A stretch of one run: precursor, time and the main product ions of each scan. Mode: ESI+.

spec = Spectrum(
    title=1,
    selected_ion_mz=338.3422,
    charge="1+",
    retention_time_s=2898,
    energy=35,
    msms=[(109.133,34),(121.117,26),(123.106,37),(135.094,41),(163.161,42),(170.161,33),(198.192,53),(205.218,39),(226.224,55),(254.216,80),(268.197,52),(283.289,29),(321.273,1000),(322.328,212)]
)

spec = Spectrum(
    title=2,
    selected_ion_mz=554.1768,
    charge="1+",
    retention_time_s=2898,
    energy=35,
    msms=[(355.222,100),(370.976,1000),(473.305,99),(480.228,49),(491.383,164),(507.747,85),(508.497,81),(509.380,141),(518.713,203),(519.400,75),(534.594,73),(535.436,288),(536.378,489),(537.510,49)]
)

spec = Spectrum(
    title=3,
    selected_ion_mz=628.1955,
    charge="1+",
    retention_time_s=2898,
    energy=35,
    msms=[(190.917,34),(207.143,144),(223.025,294),(267.104,98),(297.001,62),(355.116,341),(370.952,1000),(375.288,69),(428.970,84),(444.945,333),(563.929,76),(592.601,427),(608.749,73),(609.960,271)]
)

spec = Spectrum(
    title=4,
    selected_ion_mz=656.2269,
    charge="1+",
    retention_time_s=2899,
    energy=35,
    msms=[(207.091,161),(223.126,230),(267.183,120),(281.181,61),(297.124,62),(335.384,43),(355.121,662),(370.964,1000),(388.689,29),(429.088,107),(444.951,451),(592.657,258),(610.265,36),(637.355,71)]
)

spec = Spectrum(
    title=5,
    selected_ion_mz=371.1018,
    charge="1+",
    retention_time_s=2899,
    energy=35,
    msms=[(353.378,12),(355.068,1000)]
)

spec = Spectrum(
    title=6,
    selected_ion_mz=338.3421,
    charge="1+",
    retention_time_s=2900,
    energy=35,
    msms=[(123.098,38),(149.177,62),(163.127,60),(191.185,37),(198.224,46),(212.214,64),(226.267,63),(240.246,60),(268.238,69),(282.327,62),(303.379,763),(304.349,167),(320.697,74),(321.310,1000)]
)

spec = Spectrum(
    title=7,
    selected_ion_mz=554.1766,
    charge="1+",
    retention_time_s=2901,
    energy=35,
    msms=[(341.152,80),(354.978,124),(371.051,1000),(407.353,108),(421.332,62),(445.379,74),(490.822,116),(491.587,75),(504.489,54),(508.136,194),(509.310,248),(518.793,265),(535.666,787),(536.513,510)]
)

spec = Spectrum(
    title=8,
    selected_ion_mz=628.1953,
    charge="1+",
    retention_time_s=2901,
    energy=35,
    msms=[(207.008,293),(223.171,313),(267.145,122),(281.185,98),(296.829,123),(321.346,96),(355.060,687),(371.086,1000),(445.063,513),(581.676,102),(592.178,187),(592.858,469),(608.870,137),(609.976,422)]
)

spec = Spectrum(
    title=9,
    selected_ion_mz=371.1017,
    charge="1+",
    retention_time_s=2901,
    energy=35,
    msms=[(355.076,1000)]
)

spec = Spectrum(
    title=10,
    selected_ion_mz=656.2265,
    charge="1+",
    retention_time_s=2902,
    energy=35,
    msms=[(191.016,44),(207.118,140),(223.159,247),(267.008,97),(281.143,51),(297.030,43),(355.130,578),(370.938,1000),(388.711,46),(429.099,96),(444.981,442),(592.601,210),(637.428,43),(638.376,45)]
)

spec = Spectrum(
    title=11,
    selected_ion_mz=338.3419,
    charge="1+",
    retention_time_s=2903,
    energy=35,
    msms=[(125.029,39),(149.184,77),(163.158,47),(198.191,41),(226.244,63),(233.279,31),(282.313,59),(295.291,28),(296.298,34),(303.342,666),(304.367,150),(319.396,24),(321.312,1000),(322.284,217)]
)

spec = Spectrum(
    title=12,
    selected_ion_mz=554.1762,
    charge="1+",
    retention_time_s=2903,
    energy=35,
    msms=[(327.282,64),(370.985,1000),(407.239,69),(421.399,80),(473.489,63),(490.794,94),(491.420,136),(496.201,61),(508.228,126),(509.448,196),(518.851,568),(535.361,311),(536.286,828),(537.370,68)]
)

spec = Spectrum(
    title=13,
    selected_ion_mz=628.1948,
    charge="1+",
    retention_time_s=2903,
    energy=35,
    msms=[(191.127,63),(207.133,143),(223.063,266),(267.155,73),(281.330,49),(321.310,50),(355.172,528),(371.014,1000),(375.067,65),(444.908,346),(564.009,75),(592.611,453),(609.493,177),(610.299,193)]
)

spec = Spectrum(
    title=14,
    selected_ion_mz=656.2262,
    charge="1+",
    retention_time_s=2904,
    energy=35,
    msms=[(207.073,154),(223.154,214),(267.151,133),(281.195,65),(297.029,51),(355.049,650),(370.458,90),(371.079,1000),(429.114,86),(444.920,476),(592.467,183),(593.086,54),(609.550,51),(637.390,77)]
)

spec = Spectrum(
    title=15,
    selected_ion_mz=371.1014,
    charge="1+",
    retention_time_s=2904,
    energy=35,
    msms=[(355.088,1000)]
)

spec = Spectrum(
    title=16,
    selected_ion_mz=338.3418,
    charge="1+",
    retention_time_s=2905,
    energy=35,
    msms=[(135.174,54),(149.150,66),(163.170,66),(177.225,56),(184.215,41),(198.206,48),(212.261,43),(254.295,72),(268.280,64),(282.318,51),(303.363,690),(304.349,145),(321.275,1000),(322.330,245)]
)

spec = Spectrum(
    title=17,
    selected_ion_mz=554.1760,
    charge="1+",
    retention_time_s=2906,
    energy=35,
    msms=[(207.204,72),(355.096,186),(370.448,181),(371.074,1000),(489.867,99),(491.374,174),(508.342,173),(509.391,143),(513.212,80),(518.861,429),(534.614,89),(535.609,872),(536.496,583),(545.113,100)]
)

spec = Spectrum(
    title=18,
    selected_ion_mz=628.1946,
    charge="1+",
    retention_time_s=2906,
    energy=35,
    msms=[(191.128,39),(207.126,151),(223.142,264),(267.078,84),(355.149,395),(371.053,1000),(428.986,55),(445.047,368),(546.604,43),(564.332,50),(592.576,303),(608.961,61),(609.666,114),(610.480,125)]
)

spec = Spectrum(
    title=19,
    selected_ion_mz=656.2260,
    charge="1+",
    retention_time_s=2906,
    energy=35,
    msms=[(207.117,113),(223.040,258),(267.128,125),(355.100,531),(370.951,1000),(429.042,78),(445.046,305),(454.171,75),(483.197,76),(499.169,75),(592.386,122),(609.350,62),(610.356,61),(637.410,66)]
)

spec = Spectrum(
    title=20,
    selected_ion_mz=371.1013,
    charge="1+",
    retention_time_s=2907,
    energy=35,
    msms=[(355.071,1000)]
)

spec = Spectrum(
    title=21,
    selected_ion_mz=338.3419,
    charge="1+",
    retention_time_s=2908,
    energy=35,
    msms=[(109.108,37),(121.153,33),(128.090,37),(184.220,47),(198.230,58),(219.240,35),(226.248,59),(240.276,75),(268.310,55),(282.331,65),(296.160,46),(303.364,693),(321.283,1000),(322.383,243)]
)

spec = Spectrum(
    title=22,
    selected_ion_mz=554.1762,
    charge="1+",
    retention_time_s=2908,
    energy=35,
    msms=[(327.290,70),(355.090,86),(370.892,1000),(473.351,140),(480.482,73),(489.476,94),(491.090,401),(508.264,75),(509.276,119),(518.767,358),(523.517,57),(535.566,790),(536.444,530),(537.321,96)]
)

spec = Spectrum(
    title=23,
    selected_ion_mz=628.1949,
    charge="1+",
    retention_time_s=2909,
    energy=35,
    msms=[(207.147,193),(223.110,526),(267.166,132),(281.102,97),(321.391,68),(355.210,692),(371.141,1000),(429.153,98),(444.900,588),(564.262,70),(592.296,138),(592.909,355),(609.233,225),(610.231,192)]
)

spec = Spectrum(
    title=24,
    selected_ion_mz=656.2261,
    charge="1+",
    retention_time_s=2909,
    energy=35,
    msms=[(207.138,128),(223.131,175),(266.960,92),(355.142,542),(370.953,1000),(429.115,84),(444.941,398),(454.198,94),(455.210,90),(483.129,86),(499.169,58),(592.485,167),(609.457,102),(610.492,65)]
)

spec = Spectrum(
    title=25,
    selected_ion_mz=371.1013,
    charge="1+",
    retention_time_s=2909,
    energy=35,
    msms=[(355.057,1000)]
)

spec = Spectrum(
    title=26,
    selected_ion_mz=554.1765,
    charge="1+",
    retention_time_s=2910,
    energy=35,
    msms=[(223.103,14),(355.113,24),(370.962,1000),(491.263,14),(508.620,11),(518.833,134),(534.122,17),(535.271,78),(536.231,222),(537.260,11)]
)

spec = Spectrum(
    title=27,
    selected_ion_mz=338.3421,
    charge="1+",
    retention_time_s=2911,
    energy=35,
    msms=[(111.150,25),(121.158,26),(135.146,48),(156.195,25),(170.102,27),(177.217,45),(191.164,42),(195.239,25),(198.192,45),(240.286,61),(254.268,65),(296.236,30),(303.357,746),(321.250,1000)]
)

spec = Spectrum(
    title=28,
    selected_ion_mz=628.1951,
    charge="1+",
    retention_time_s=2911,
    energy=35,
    msms=[(191.057,57),(207.188,119),(223.108,306),(267.220,107),(355.073,356),(371.028,1000),(388.736,50),(428.885,55),(445.115,279),(565.312,51),(592.087,68),(592.762,337),(609.360,82),(610.186,139)]
)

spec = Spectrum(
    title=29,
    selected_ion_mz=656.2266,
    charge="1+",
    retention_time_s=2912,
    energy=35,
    msms=[(207.120,114),(223.019,262),(267.006,94),(281.067,62),(355.148,621),(371.004,1000),(429.157,89),(445.057,449),(454.094,141),(455.295,93),(483.305,101),(499.232,78),(592.390,198),(593.106,67)]
)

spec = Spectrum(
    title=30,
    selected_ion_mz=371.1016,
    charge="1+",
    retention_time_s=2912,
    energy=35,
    msms=[(355.088,1000)]
)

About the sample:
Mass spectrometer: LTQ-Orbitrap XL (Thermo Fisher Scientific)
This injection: a blank or control run
Title: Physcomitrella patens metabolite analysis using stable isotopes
